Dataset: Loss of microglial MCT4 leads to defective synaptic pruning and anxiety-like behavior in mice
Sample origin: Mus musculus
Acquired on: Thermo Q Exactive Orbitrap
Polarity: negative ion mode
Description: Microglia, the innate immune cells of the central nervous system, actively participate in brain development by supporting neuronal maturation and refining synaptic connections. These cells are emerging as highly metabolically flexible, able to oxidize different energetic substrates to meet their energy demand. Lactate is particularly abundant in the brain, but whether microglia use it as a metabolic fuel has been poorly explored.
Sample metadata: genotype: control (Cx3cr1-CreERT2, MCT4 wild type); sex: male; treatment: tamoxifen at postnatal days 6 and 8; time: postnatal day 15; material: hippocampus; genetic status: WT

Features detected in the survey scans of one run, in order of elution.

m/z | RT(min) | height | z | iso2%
236.068 | 3.69 | 1.2e4 | - | -
133.027 | 3.69 | 1.2e4 | - | -
211.037 | 3.69 | 1.2e4 | - | -
197.046 | 3.69 | 1.1e4 | - | -
239.068 | 3.69 | 1.1e4 | - | -
222.053 | 3.69 | 1.1e4 | - | -
237.052 | 3.69 | 1.1e4 | - | -
195.066 | 3.69 | 1.1e4 | - | -
107.995 | 3.69 | 1.1e4 | - | -
174.030 | 3.69 | 1.1e4 | - | -
235.073 | 3.69 | 9.5e3 | - | -
201.052 | 3.69 | 8.6e3 | - | -
173.009 | 3.69 | 8.4e3 | - | -
143.035 | 3.69 | 9.9e4 | - | -
132.019 | 3.69 | 9.4e4 | - | -
170.046 | 3.69 | 9.4e4 | 1 | 12
133.014 | 3.69 | 8.4e4 | - | -
144.019 | 3.69 | 7.6e4 | - | -
158.046 | 3.69 | 7.5e4 | - | -
161.046 | 3.69 | 7.5e4 | - | -
107.024 | 3.69 | 7.0e4 | - | -
102.008 | 3.69 | 6.7e4 | - | -
184.062 | 3.69 | 6.4e4 | - | -
119.024 | 3.69 | 6.2e4 | - | -
89.013 | 3.69 | 6.1e4 | - | -
94.003 | 3.69 | 6.1e4 | - | -
182.046 | 3.69 | 5.7e4 | - | -
174.041 | 3.69 | 5.6e4 | - | -
144.055 | 3.69 | 5.6e4 | - | -
107.011 | 3.69 | 5.1e4 | - | -
130.027 | 3.69 | 4.8e4 | - | -
142.040 | 3.69 | 4.6e4 | - | -
123.030 | 3.69 | 4.5e4 | - | -
146.046 | 3.69 | 4.4e4 | - | -
168.030 | 3.69 | 4.4e4 | - | -
186.041 | 3.69 | 4.3e4 | - | -
196.062 | 3.69 | 3.9e4 | - | -
158.035 | 3.69 | 3.9e4 | - | -
144.043 | 3.69 | 3.8e4 | - | -
133.998 | 3.69 | 3.7e4 | - | -
